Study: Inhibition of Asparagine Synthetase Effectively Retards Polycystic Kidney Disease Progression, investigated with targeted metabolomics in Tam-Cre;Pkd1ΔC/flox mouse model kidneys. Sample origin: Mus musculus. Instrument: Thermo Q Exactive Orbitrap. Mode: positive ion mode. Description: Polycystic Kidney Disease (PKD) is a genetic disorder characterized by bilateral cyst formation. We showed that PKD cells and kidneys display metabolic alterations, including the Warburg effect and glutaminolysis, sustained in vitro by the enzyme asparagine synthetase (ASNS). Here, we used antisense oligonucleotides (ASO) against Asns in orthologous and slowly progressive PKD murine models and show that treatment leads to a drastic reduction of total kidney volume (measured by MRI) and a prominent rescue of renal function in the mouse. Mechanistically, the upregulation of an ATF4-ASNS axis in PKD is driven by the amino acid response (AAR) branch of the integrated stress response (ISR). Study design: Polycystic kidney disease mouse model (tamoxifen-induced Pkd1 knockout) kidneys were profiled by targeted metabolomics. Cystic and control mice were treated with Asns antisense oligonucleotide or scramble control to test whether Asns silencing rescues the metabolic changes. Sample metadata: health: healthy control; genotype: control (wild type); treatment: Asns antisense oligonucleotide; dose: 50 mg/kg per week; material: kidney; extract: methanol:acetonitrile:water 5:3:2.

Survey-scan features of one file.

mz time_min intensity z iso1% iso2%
159.969 1.43 5.2e5 - - -
99.512 1.43 1.9e6 - - -
87.081 1.44 2.5e5 - - -
141.959 1.45 1.2e6 - - -
87.004 1.45 3.7e5 - - -
303.071 1.45 2.3e5 1 15 -
148.977 1.45 3.9e5 - - -
159.965 1.45 1.3e5 - - -
223.988 1.47 2.1e5 - - -
110.020 1.51 1.7e6 - - -
255.376 1.51 1.3e5 - - -
88.509 1.54 1.9e5 - - -
266.884 1.58 1.5e5 - - -
186.981 1.59 1.5e5 - - -
200.972 1.60 2.5e5 - - -
156.966 1.61 2.3e5 - - -
292.376 1.61 2.3e5 - - -
236.939 1.61 1.5e5 - - -
199.988 1.64 5.0e5 - - -
100.014 1.65 1.4e5 - - -
275.889 1.66 2.2e5 - - -
176.972 1.67 8.3e5 - - -
114.972 1.67 3.0e5 - - -
303.884 1.67 4.6e5 - - -
425.215 1.67 4.2e5 - - -
90.008 1.67 1.7e5 - - -
110.020 1.69 1.8e6 - - -
186.956 1.69 1.5e6 1 4 -
204.967 1.69 1.8e5 - - -
227.103 1.69 1.5e5 - - -
194.118 1.70 2.5e5 - - -
158.027 1.70 9.2e5 1 6 5
99.014 1.70 4.5e5 - - -
217.105 1.70 1.8e5 - - -
110.020 1.70 1.8e6 - - -
220.118 1.70 1.7e6 1 12 -
297.144 1.70 1.5e6 1 14 -
397.219 1.71 2.6e5 - - -
261.798 1.71 2.2e5 - - -
195.123 1.71 1.5e5 - - -
